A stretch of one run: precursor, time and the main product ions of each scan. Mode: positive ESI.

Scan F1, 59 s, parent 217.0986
# main peaks
131.981, 217.102
# other peaks
104.027, 111.050, 114.981, 121.098, 121.971, 142.091, 154.988, 157.848, 158.978, 159.139, 174.090, 177.083, 178.998, 181.083, 183.103, 194.942, 199.169, 200.128, 215.099, 215.137

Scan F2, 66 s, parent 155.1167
# main peaks
96.992, 97.065, 115.139, 121.100, 135.130, 137.054, 139.074, 153.054, 153.128
# other peaks
116.977

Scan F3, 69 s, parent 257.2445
# main peaks
94.045, 105.038, 111.115, 129.025, 139.110, 167.138, 237.199, 240.160, 255.241, 257.241
# other peaks
88.970, 100.076, 125.095, 149.135, 175.110, 177.157, 195.173, 196.133, 219.228, 228.011, 241.173, 241.217

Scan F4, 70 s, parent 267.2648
# main peaks
95.083, 98.984, 109.101, 123.117, 197.085, 247.886
# other peaks
155.045, 164.835, 168.048, 174.103, 246.847, 248.080, 265.135

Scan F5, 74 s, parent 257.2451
# main peaks
179.035, 257.247
# other peaks
109.099, 133.996, 142.131, 160.036, 164.963, 170.994, 214.122, 214.988, 218.122, 237.942, 239.125, 239.150, 240.145, 243.202, 253.993, 254.730, 255.165, 255.232, 255.286

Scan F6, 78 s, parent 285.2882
# main peaks
95.087, 129.018, 145.070, 160.995, 187.149, 187.174, 193.157, 264.129, 268.266, 269.924, 283.156

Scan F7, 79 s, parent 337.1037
# main peaks
95.089, 129.055, 160.046, 267.162, 290.993, 301.897, 319.286, 335.115, 335.257, 337.102
# other peaks
243.767

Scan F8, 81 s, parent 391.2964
# main peaks
148.174, 149.025, 167.028, 167.069, 168.038, 207.009, 207.849, 235.153, 281.164, 329.040, 329.170
# other peaks
112.876, 160.140, 309.105, 332.084, 368.893

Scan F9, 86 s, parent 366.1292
# main peaks
114.125, 158.068, 162.082, 189.961, 257.980, 290.969, 323.028, 344.829, 356.062

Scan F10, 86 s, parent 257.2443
# main peaks
117.091, 119.022, 125.059, 127.077, 137.134, 137.902, 140.072, 157.087, 163.077, 169.113, 179.000, 181.051, 187.171, 199.080, 213.924, 219.202, 237.224, 237.883, 239.145, 239.170, 241.216, 255.160

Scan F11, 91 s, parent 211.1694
# main peaks
91.982, 116.936, 125.055, 125.099, 125.987, 127.949, 141.170, 149.057, 153.059, 153.095, 155.134, 155.152, 169.138, 173.138, 175.157, 186.953, 191.942, 195.961, 198.133, 209.079, 209.155, 211.167

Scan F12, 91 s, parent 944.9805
# main peaks
261.097, 328.109, 365.190, 753.300, 759.661, 799.025, 812.999, 824.863, 878.173
# other peaks
942.239

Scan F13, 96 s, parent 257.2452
# main peaks
117.089, 120.034, 158.109, 163.080, 170.974, 173.101, 186.165, 191.011, 191.176, 196.128, 197.046, 205.902, 206.114, 209.082, 211.139, 214.108, 219.046, 219.202, 223.059, 239.156, 241.167, 255.073

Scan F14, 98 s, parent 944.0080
# main peaks
183.098, 195.095, 217.041, 434.801, 445.902, 449.924, 557.529, 602.556, 616.951, 659.984, 670.760, 734.102, 811.903, 840.842, 880.657, 896.123
# other peaks
509.896, 856.613

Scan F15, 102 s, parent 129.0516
# main peaks
127.037, 129.048

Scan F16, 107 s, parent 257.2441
# main peaks
75.041, 95.089, 111.115, 144.110, 151.061, 153.126, 157.037, 157.092, 178.110, 179.110, 191.184, 195.201, 195.911, 197.021, 197.090, 211.124, 212.062, 235.037, 255.113, 255.194, 255.240, 255.262

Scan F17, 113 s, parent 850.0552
# main peaks
195.056, 208.029, 222.081, 223.088, 225.054, 239.094, 442.919, 654.723, 720.870, 736.007, 740.089, 755.859, 808.005, 808.985, 811.637
# other peaks
368.678, 700.943, 763.555, 814.889

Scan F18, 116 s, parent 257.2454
# main peaks
121.954, 125.132, 139.891, 144.947, 195.173, 205.123, 206.205, 211.211, 220.199, 230.854, 234.013, 254.962, 255.229, 255.267, 257.249
# other peaks
117.093, 151.110, 163.072, 215.972, 239.156

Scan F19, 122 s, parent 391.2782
# main peaks
133.980, 149.024, 150.023, 150.062, 167.038, 188.002, 279.048, 279.153, 307.134, 347.180, 353.042, 389.235
# other peaks
150.145, 152.144, 227.071, 354.075, 376.280

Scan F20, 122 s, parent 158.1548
# main peaks
97.972, 113.097, 115.077, 117.110, 118.937, 127.066, 141.959

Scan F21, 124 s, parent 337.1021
# main peaks
113.944, 179.088, 200.080, 203.013, 227.083, 248.761, 269.000, 291.159, 293.023, 293.166, 297.088, 303.032, 321.195, 337.103
# other peaks
295.215, 295.242, 335.131

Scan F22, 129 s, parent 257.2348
# main peaks
114.154, 125.984, 131.109, 149.130, 157.092, 205.192, 215.219, 219.945, 239.148, 248.109, 255.118, 255.226

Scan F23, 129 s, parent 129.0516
# main peaks
113.064, 114.401

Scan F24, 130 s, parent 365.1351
# main peaks
200.151, 239.248, 243.106, 248.153, 253.223, 272.051, 281.180, 286.802, 299.181, 322.034, 344.175, 348.323, 365.138
# other peaks
221.148, 233.076, 300.122, 302.869, 306.242, 345.206, 347.191

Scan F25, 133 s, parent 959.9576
# main peaks
120.982, 252.875, 319.969, 343.994, 419.132, 453.173, 488.881, 501.120, 579.979, 581.932, 678.971, 732.830, 752.918, 828.152, 885.033, 916.959, 958.001, 959.970
# other peaks
636.934, 713.934, 713.966, 732.658

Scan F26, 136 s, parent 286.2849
# main peaks
111.905, 113.961, 123.958, 149.128, 151.007, 194.978, 198.059, 203.186, 209.116, 213.968, 234.961, 239.997, 269.258, 271.185, 284.296
# other peaks
173.036

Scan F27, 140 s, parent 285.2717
# main peaks
103.071, 151.005, 158.159, 166.064, 171.062, 181.084, 181.164, 189.169, 191.947, 192.115, 215.026, 215.049, 215.195, 240.815, 241.152, 243.227, 248.256, 265.129, 269.255, 283.193
# other peaks
241.080, 244.949

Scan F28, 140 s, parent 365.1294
# main peaks
299.202, 365.131
# other peaks
174.994, 209.087, 322.281, 333.296, 342.258

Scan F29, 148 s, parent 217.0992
# main peaks
95.085, 125.023, 125.982, 139.113, 144.077, 156.050, 158.998, 176.993, 191.947, 198.089, 199.141, 201.997, 209.044, 214.180, 215.020, 215.049, 215.090, 217.102
# other peaks
101.058, 155.107, 196.912, 199.943

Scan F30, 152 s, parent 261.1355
# main peaks
131.054, 157.169, 159.124, 213.118, 242.185, 258.972

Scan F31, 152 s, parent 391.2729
# main peaks
149.022, 167.033, 168.043, 187.100, 242.941, 251.077, 277.047, 279.148, 286.121, 331.076, 358.078, 369.015
# other peaks
336.045

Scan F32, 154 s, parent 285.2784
# main peaks
123.117, 221.993, 225.016, 229.770, 283.149, 285.276
# other peaks
111.117, 114.089, 141.049, 158.081, 160.155, 182.804, 195.101, 219.211, 227.051, 247.097, 265.181, 267.165, 267.230, 280.083, 283.103, 283.220

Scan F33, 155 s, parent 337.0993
# main peaks
127.008, 176.015, 224.083, 225.115, 267.045, 277.220, 291.038, 292.098, 335.123, 335.211
# other peaks
311.802

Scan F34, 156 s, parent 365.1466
# main peaks
183.095, 183.969, 188.921, 207.104, 211.055, 229.065, 305.042, 318.121, 321.207, 322.338, 327.036, 327.195, 341.232, 363.310
# other peaks
299.089

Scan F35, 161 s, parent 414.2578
# main peaks
223.094, 239.054, 273.089, 274.001, 317.698, 359.243, 379.019, 390.284
# other peaks
227.795

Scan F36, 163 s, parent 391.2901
# main peaks
135.061, 149.026, 161.055, 167.031, 218.010, 243.115, 296.873, 351.137, 358.662
# other peaks
266.041, 270.854, 350.895

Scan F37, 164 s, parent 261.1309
# main peaks
179.179, 249.742, 261.133
# other peaks
99.038, 99.913, 131.000, 144.079, 144.105, 159.978, 214.151, 219.019, 219.117, 224.133, 226.095, 234.043, 239.039, 241.009, 241.133, 245.221

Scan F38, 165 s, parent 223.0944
# main peaks
100.936, 121.098, 128.075, 140.912, 141.956, 145.043, 149.025, 151.928, 154.036, 160.982, 165.165, 171.106, 177.054, 180.134, 182.977, 185.999, 204.061, 204.972, 207.103, 207.129, 217.018
# other peaks
203.834

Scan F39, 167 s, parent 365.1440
# main peaks
105.069, 115.009, 135.040, 146.958, 149.972, 210.916, 227.083, 227.840, 251.094, 255.117, 258.047, 271.152, 279.068, 298.706, 316.964, 327.201, 332.849, 333.132, 342.180, 349.275, 362.688, 363.249

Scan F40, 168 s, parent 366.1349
# main peaks
128.109, 146.989, 223.094, 242.163, 259.241, 270.811, 276.196, 281.183, 321.213, 328.069, 328.896, 333.139, 366.136

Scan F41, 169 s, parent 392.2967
# main peaks
149.024, 150.026, 197.049, 202.019, 203.059, 236.094, 240.129, 255.101, 261.158, 279.055, 279.154, 279.166, 280.160, 309.147, 329.181, 333.954, 348.174, 349.033
# other peaks
209.087, 263.198, 332.185

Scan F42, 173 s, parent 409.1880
# main peaks
151.076, 181.046, 182.944, 224.100, 225.108, 237.116, 266.888, 280.123, 283.186, 323.214, 339.164, 356.261, 363.033, 407.192

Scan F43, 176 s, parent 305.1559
# main peaks
137.059, 305.155
# other peaks
109.043, 110.074, 145.048, 147.018, 150.067, 168.151, 171.020, 182.936, 185.115, 188.983, 201.112, 216.984, 217.123, 221.047, 239.073, 242.070, 243.047, 249.059, 271.289, 282.095

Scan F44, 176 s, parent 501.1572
# main peaks
115.956, 139.028, 149.108, 159.038, 189.152, 197.065, 253.141, 262.062, 273.138, 283.149, 341.073, 361.071, 369.118, 409.063, 501.153
# other peaks
187.070, 225.105, 258.249, 281.130, 373.140, 411.002, 461.023

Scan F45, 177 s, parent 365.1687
# main peaks
167.071, 196.080, 228.146, 229.070, 270.808, 289.135, 307.207, 307.902, 309.164, 316.068, 318.948, 323.213, 327.201, 345.202, 363.173
# other peaks
214.084, 281.267

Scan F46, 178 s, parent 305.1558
# main peaks
305.159
# other peaks
100.066, 137.059, 144.078, 154.063, 169.009, 176.932, 186.996, 198.995, 205.095, 209.058, 215.023, 240.037, 250.157, 253.128, 258.991, 275.092, 283.005, 285.018, 286.279, 300.087, 303.131

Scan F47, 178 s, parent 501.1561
# main peaks
501.162
# other peaks
206.929, 209.050, 241.043, 265.103, 274.334, 289.152, 295.126, 321.256, 325.849, 361.975, 373.129, 376.083, 380.073, 387.979, 439.086, 439.148, 441.127, 444.033, 446.234

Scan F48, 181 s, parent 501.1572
# main peaks
501.158
# other peaks
110.981, 195.001, 201.042, 208.929, 245.130, 250.057, 289.075, 296.060, 299.157, 303.126, 306.082, 336.180, 362.108, 369.137, 371.052, 453.207, 465.174, 470.219, 475.899, 493.380, 499.229

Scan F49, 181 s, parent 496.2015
# main peaks
75.055, 125.057, 135.881, 154.064, 156.075, 185.083, 186.086, 198.106, 209.080, 241.145, 251.093, 253.093, 266.177, 281.093, 283.126, 283.156, 284.078, 285.213, 347.150, 359.104, 369.114, 458.306

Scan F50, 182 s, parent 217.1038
# main peaks
92.995, 116.072, 127.066, 156.964, 170.074, 181.086, 185.061, 195.137, 200.143, 215.119, 217.106
# other peaks
175.060, 197.980, 215.201

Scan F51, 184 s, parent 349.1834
# main peaks
153.053, 154.061, 185.080, 349.181
# other peaks
102.085, 103.915, 125.056, 131.018, 135.040, 151.043, 165.058, 170.056, 174.058, 178.086, 191.096, 219.063, 231.054, 255.070, 277.083, 296.975, 317.262, 319.112

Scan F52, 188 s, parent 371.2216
# main peaks
84.032, 124.997, 155.115, 178.070, 222.114, 222.147, 242.148, 283.126, 295.122, 303.022, 312.164, 327.122, 327.197, 334.125, 355.075, 355.165, 369.145, 369.201

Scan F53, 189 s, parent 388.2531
# main peaks
85.033, 129.055, 149.021, 225.140, 279.161, 371.226, 388.254
# other peaks
90.969, 108.083, 109.968, 133.085, 155.065, 157.129, 165.125, 167.029, 179.115, 193.090, 219.096, 221.142, 283.206, 328.120, 386.241

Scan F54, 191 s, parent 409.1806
# main peaks
105.923, 136.071, 137.062, 188.057, 213.133, 219.069, 222.084, 223.127, 227.783, 243.065, 304.069, 308.793, 336.684, 362.695, 369.236, 374.337, 392.728, 395.107, 407.189, 409.182
# other peaks
123.042, 160.987

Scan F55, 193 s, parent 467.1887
# main peaks
467.184
# other peaks
145.031, 180.035, 193.079, 238.120, 242.144, 251.121, 253.093, 283.156, 284.158, 286.087, 291.088, 295.095, 356.062, 378.135, 408.029, 427.358, 444.768, 451.175, 464.234, 464.740, 465.225

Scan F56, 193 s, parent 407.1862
# main peaks
123.039, 158.116, 187.116, 203.107, 207.077, 209.116, 211.089, 227.182, 233.045, 236.112, 250.072, 265.145, 276.133, 278.162, 313.096, 322.130, 349.159, 350.112, 359.058, 369.137, 391.338, 407.186

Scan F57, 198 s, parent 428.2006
# main peaks
163.074, 200.041, 261.103, 265.145, 273.227, 289.095, 297.150, 311.222, 311.306, 339.135, 347.117, 383.110, 409.083, 425.197, 428.205
# other peaks
177.017, 185.072, 233.071, 296.286, 310.075, 337.912, 415.225

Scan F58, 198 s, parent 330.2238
# main peaks
154.164, 213.139, 215.116, 287.108, 328.091, 330.226
# other peaks
101.034, 108.017, 140.100, 148.919, 151.095, 194.082, 225.120, 227.116, 236.782, 247.088, 268.142, 291.068, 299.054, 313.140, 315.188, 320.103

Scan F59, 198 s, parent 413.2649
# main peaks
173.078, 173.122, 177.054, 177.115, 193.087, 225.159, 233.118, 238.916, 241.096, 245.099, 247.063, 278.882, 281.107, 287.081, 295.184, 313.209, 315.690, 362.214, 382.109, 396.212, 411.305, 413.268

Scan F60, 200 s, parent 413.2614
# main peaks
155.070, 162.062, 165.083, 189.942, 201.002, 207.981, 221.231, 235.128, 261.071, 275.122, 281.901, 297.119, 301.147, 308.112, 310.103, 311.169, 345.003, 357.051, 391.112, 402.237, 413.265
# other peaks
98.062

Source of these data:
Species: Homo sapiens
Acquired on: maXis
Material: skin swab
Method: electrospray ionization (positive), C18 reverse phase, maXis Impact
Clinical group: healthy
Extract: ethanol-water (1:1)
Data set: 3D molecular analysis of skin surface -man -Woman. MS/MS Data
